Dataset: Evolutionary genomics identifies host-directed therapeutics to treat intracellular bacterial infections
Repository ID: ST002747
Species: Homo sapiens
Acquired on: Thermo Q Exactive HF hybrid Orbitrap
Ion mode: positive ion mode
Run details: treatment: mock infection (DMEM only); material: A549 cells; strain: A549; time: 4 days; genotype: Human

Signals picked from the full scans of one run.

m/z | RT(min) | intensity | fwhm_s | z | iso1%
773.9315 | 9.45 | 5.0e5 | 4 | - | -
402.2341 | 9.45 | 4.6e5 | 2 | - | -
473.2004 | 9.45 | 4.4e5 | 3 | - | -
619.1459 | 9.45 | 3.5e5 | 2 | - | -
619.7476 | 9.45 | 3.4e5 | 3 | - | -
359.1557 | 9.45 | 2.9e5 | 7 | - | -
491.7633 | 9.45 | 2.8e5 | 2 | 2 | 70
95.0603 | 9.45 | 2.4e5 | 3 | - | -
144.9821 | 9.45 | 9.6e5 | 20 | - | -
774.1822 | 9.45 | 5.9e5 | 4 | - | -
120.0655 | 9.45 | 5.6e5 | 2 | - | -
293.0977 | 9.45 | 4.5e5 | 15 | - | -
759.3441 | 9.45 | 3.9e5 | 2 | 3 | 81
619.5469 | 9.46 | 7.8e5 | 3 | - | -
619.3464 | 9.46 | 5.4e5 | 4 | - | -
220.0924 | 9.46 | 3.0e5 | 3 | - | -
773.6803 | 9.46 | 3.0e5 | 3 | - | -
156.0418 | 9.46 | 2.5e5 | 7 | - | -
343.2084 | 9.46 | 2.3e5 | 6 | - | -
566.3531 | 9.47 | 2.4e6 | 4 | 2 | 51
184.0601 | 9.47 | 1.1e6 | 8 | - | -
774.4328 | 9.47 | 5.4e5 | 3 | - | -
551.3255 | 9.47 | 5.4e5 | 3 | 2 | 61
184.0536 | 9.47 | 5.3e5 | 2 | - | -
183.3734 | 9.47 | 4.6e5 | 5 | - | -
546.2020 | 9.47 | 3.9e5 | 2 | - | -
152.1077 | 9.47 | 2.8e5 | 10 | - | -
220.0813 | 9.47 | 2.5e5 | 14 | - | -
77.0389 | 9.47 | 2.8e5 | 4 | - | -
485.7522 | 9.47 | 2.4e5 | 4 | - | -
349.2289 | 9.47 | 2.3e5 | 3 | - | -
221.1493 | 9.48 | 1.1e6 | 2 | - | -
410.2325 | 9.48 | 9.5e5 | 2 | 2 | 56
304.1871 | 9.48 | 6.2e5 | 2 | - | -
158.0922 | 9.48 | 4.6e5 | 2 | - | -
333.2127 | 9.48 | 3.4e5 | 2 | - | -
295.0774 | 9.48 | 2.7e5 | 4 | - | -
118.0862 | 9.49 | 2.2e6 | 10 | - | -
260.1714 | 9.49 | 1.7e6 | 3 | - | -
176.1159 | 9.49 | 1.7e6 | 2 | - | -
368.1427 | 9.49 | 1.5e6 | 12 | 1 | 21
263.0872 | 9.49 | 9.9e5 | 3 | - | -
183.1598 | 9.49 | 9.8e5 | 2 | - | -
130.0974 | 9.49 | 6.6e5 | 2 | - | -
364.2223 | 9.49 | 5.4e5 | 2 | - | -
567.3557 | 9.49 | 5.0e5 | 4 | - | -
648.8297 | 9.49 | 4.9e5 | 2 | 2 | 68
180.1503 | 9.49 | 4.8e5 | 2 | - | -
133.0800 | 9.49 | 4.8e5 | 6 | - | -
64.0159 | 9.49 | 4.2e5 | 6 | - | -
165.1000 | 9.49 | 4.0e5 | 2 | - | -
197.1009 | 9.49 | 3.9e5 | 3 | - | -
278.1278 | 9.49 | 3.6e5 | 3 | - | -
529.2903 | 9.49 | 3.3e5 | 2 | - | -
265.1580 | 9.49 | 3.1e5 | 2 | - | -
345.1403 | 9.49 | 3.0e5 | 4 | - | -
462.7557 | 9.49 | 2.8e5 | 4 | - | -
255.6371 | 9.49 | 2.8e5 | 2 | - | -
290.1820 | 9.49 | 2.8e5 | 2 | - | -
137.1414 | 9.49 | 2.7e5 | 4 | - | -
123.1145 | 9.49 | 2.3e5 | 2 | - | -
93.0738 | 9.49 | 2.7e6 | 11 | - | -
116.0705 | 9.49 | 1.1e6 | 5 | - | -
257.1241 | 9.49 | 8.4e5 | 3 | 1 | 20
184.0938 | 9.49 | 3.7e5 | 7 | - | -
284.0525 | 9.49 | 3.4e5 | 8 | - | -
334.1243 | 9.49 | 3.4e5 | 3 | - | -
335.0637 | 9.49 | 2.9e5 | 13 | - | -
173.0555 | 9.49 | 2.6e5 | 2 | - | -
184.0311 | 9.50 | 4.4e5 | 4 | - | -
100.0756 | 9.51 | 2.1e6 | 5 | - | -
184.1204 | 9.51 | 1.2e6 | 10 | - | -
243.1574 | 9.51 | 1.2e6 | 3 | 2 | 29
378.1767 | 9.51 | 7.8e5 | 3 | - | -
114.0913 | 9.51 | 6.1e5 | 12 | - | -
348.1769 | 9.52 | 2.8e6 | 3 | 2 | 36
184.0963 | 9.52 | 3.6e5 | 5 | - | -
595.8168 | 9.52 | 3.5e5 | 2 | 2 | 62
433.1930 | 9.52 | 2.7e5 | 3 | - | -
695.3460 | 9.52 | 2.7e5 | 2 | - | -
392.7554 | 9.52 | 2.6e5 | 4 | - | -
596.0754 | 9.52 | 2.3e5 | 3 | - | -
245.1685 | 9.52 | 6.8e5 | 8 | - | -
214.0801 | 9.52 | 4.6e5 | 2 | - | -
612.8141 | 9.52 | 4.5e5 | 2 | - | -
757.1601 | 9.52 | 4.5e5 | 3 | - | -
292.6973 | 9.52 | 2.8e5 | 2 | - | -
235.6340 | 9.52 | 2.4e5 | 2 | - | -
315.1716 | 9.52 | 2.3e5 | 2 | - | -
329.1928 | 9.53 | 7.0e5 | 4 | - | -
220.0925 | 9.53 | 4.5e5 | 2 | - | -
261.6608 | 9.53 | 3.6e5 | 5 | - | -
808.6893 | 9.53 | 2.8e5 | 3 | 2 | 113
808.9413 | 9.53 | 2.4e5 | 3 | - | -
184.1180 | 9.54 | 1.2e6 | 4 | - | -
132.1019 | 9.54 | 1.1e6 | 37 | - | -
184.0251 | 9.54 | 1.0e6 | 4 | - | -
559.3449 | 9.54 | 2.5e5 | 6 | 2 | 95
302.8347 | 9.54 | 7.2e5 | 2 | 3 | 54
677.8874 | 9.54 | 7.1e5 | 3 | 2 | 70
